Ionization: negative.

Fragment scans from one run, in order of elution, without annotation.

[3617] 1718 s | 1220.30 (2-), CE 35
609.02 100
610.07 19

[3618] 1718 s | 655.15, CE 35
633.00 100
633.95 19
635.06 3

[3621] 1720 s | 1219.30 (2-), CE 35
609.05 100

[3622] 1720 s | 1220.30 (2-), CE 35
609.05 100
610.11 21

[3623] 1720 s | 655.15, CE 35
633.05 100
634.02 24
635.02 5

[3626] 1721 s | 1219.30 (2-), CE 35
609.04 100

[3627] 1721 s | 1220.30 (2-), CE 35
609.07 100
610.03 20

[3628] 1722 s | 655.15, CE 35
633.04 100
634.06 27
635.08 4

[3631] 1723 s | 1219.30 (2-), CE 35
609.09 100

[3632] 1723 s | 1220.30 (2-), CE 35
609.10 100
610.05 21

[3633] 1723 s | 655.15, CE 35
633.05 100
634.11 29
635.13 6

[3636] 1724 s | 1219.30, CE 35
609.03 100

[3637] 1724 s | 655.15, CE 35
633.08 100
634.09 31
635.11 7
430.95 2
489.05 2

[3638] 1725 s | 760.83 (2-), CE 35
737.64 100
714.80 41

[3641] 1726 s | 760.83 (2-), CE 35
737.61 100
714.78 40

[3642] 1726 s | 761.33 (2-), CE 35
737.59 100
714.89 56
738.27 40

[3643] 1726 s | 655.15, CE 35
633.02 100
634.01 34
635.11 8
596.11 3
594.97 3
625.29 2
488.95 2

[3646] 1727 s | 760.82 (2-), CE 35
737.63 100
714.74 43

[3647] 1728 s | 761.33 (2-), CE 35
737.87 100
714.94 41
737.21 4

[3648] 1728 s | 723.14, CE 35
676.76 100
609.02 97
610.11 19
653.09 4
654.19 3
674.95 3
611.02 3
677.78 2

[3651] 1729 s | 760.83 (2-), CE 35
737.62 100
714.77 40

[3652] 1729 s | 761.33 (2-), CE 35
737.89 100
714.87 39
737.21 7
715.74 2

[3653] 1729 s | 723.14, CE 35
676.78 100
609.03 39
610.14 4

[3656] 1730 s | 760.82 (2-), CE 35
737.64 100
714.81 41

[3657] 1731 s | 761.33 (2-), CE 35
737.90 100
714.87 42
737.29 13
715.71 4

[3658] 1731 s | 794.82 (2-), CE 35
1430.39 100
775.14 10
776.33 7
769.94 6
746.74 4
749.30 4
777.23 3
659.24 3
750.34 2

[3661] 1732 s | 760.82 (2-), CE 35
737.63 100
714.84 39

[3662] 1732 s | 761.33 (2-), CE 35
737.50 100
738.14 59
714.62 39
715.29 28

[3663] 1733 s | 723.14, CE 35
676.72 100
609.18 13

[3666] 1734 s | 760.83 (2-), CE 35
737.46 100
714.66 42
738.07 30
715.33 12

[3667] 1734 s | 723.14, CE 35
676.72 100
609.09 11
693.77 3
702.77 2
501.97 2

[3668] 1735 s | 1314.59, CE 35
1266.27 100
1267.31 65
1268.29 37

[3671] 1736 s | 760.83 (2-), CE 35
737.64 100
714.80 40

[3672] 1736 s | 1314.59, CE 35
1266.25 100
1268.31 81
1267.35 73

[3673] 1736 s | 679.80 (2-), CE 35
656.65 100
655.72 34
1268.33 31
610.10 30
1269.35 10
1267.53 9
1266.28 9
611.08 8
633.21 4
609.17 4
658.57 2
1314.16 2
657.73 2

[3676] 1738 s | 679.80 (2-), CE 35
656.57 100
1268.38 29
610.07 17
655.41 15
1269.37 12
1267.51 6
1266.25 5
611.06 4
1313.82 3
1136.27 2

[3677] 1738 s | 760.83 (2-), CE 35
737.71 100
714.79 42

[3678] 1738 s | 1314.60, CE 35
1268.30 100
1266.35 36
1267.32 26

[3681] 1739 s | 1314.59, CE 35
1268.32 100
1266.33 40
1267.34 27

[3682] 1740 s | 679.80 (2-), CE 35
656.67 100
1268.35 32
655.69 15
1269.32 14
610.02 7
1267.56 6
1266.19 4
1313.94 4
1136.31 4
657.94 3
658.86 3

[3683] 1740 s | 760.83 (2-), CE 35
737.68 100
714.72 42
712.85 2

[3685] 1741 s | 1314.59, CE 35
1268.30 100
1266.31 54
1267.32 36

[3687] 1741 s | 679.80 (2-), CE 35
656.66 100
1268.38 32
655.73 18
1269.38 14
1267.49 8
1314.01 6
610.16 5
1266.28 5
657.82 3
658.85 3
1136.25 2

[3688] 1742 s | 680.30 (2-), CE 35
656.66 100
1268.31 21
1269.31 13
655.55 12
657.62 9
658.46 4
1267.56 4
1270.38 4
1314.04 3
1136.38 3
1266.29 2

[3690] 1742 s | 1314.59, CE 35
1268.30 100
1266.28 53
1267.32 36

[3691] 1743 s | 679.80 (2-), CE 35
656.66 100
1268.39 29
655.76 24
1269.44 17
1267.63 8
1266.28 7
1313.71 4
610.02 3
658.00 3
1136.34 3

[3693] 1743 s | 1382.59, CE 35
1334.18 100
1335.17 40
1336.17 34
1268.41 4
1266.29 3
1267.25 2

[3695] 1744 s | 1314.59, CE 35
1268.30 100
1266.30 84
1267.32 51

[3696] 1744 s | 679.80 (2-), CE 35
656.64 100
655.74 34
1268.29 28
1269.25 18
1266.28 8
1313.95 5
1267.25 4
1136.32 4
658.05 3
659.09 3
610.12 3

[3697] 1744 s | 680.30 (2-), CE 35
656.53 100
657.21 56
655.65 30
1268.36 29
1269.29 20
1267.49 8
1266.34 6
1136.30 5
1314.15 4
1137.38 4
658.87 4
1315.01 3
1270.43 3
1106.20 2

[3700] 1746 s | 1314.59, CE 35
1268.29 100
1266.30 93
1267.30 57

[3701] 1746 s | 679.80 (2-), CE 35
656.62 100
1268.38 26
655.68 26
1269.37 15
1267.57 8
1266.33 6
1313.96 4
658.67 3
1136.29 3
610.06 3
1106.25 2
657.81 2

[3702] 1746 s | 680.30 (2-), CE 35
656.72 100
1268.34 22
655.64 22
1269.33 15
1267.54 7
1266.26 6
1313.95 5
1136.44 3
1270.46 2
658.48 2

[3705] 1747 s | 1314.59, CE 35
1266.26 100
1268.30 94
1267.34 67

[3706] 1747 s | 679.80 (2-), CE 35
656.61 100
1268.38 33
655.68 32
1269.44 14
1266.28 10
1267.51 8
1314.09 4
658.14 3
1136.36 3
1106.25 2

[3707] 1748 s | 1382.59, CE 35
1334.10 100
1335.13 50
1336.25 35
1268.37 4
1266.36 4

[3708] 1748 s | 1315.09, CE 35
1268.29 100
1266.31 27
1267.34 26

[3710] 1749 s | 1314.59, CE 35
1268.31 100
1266.26 75
1267.44 63

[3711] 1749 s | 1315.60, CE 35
1268.34 100
1267.43 27
1269.40 9

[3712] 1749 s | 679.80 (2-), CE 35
656.64 100
1268.33 29
655.67 21
1269.43 14
658.25 5
1266.24 4
1314.16 4
1136.27 3
1267.23 3
660.03 2
1106.23 2
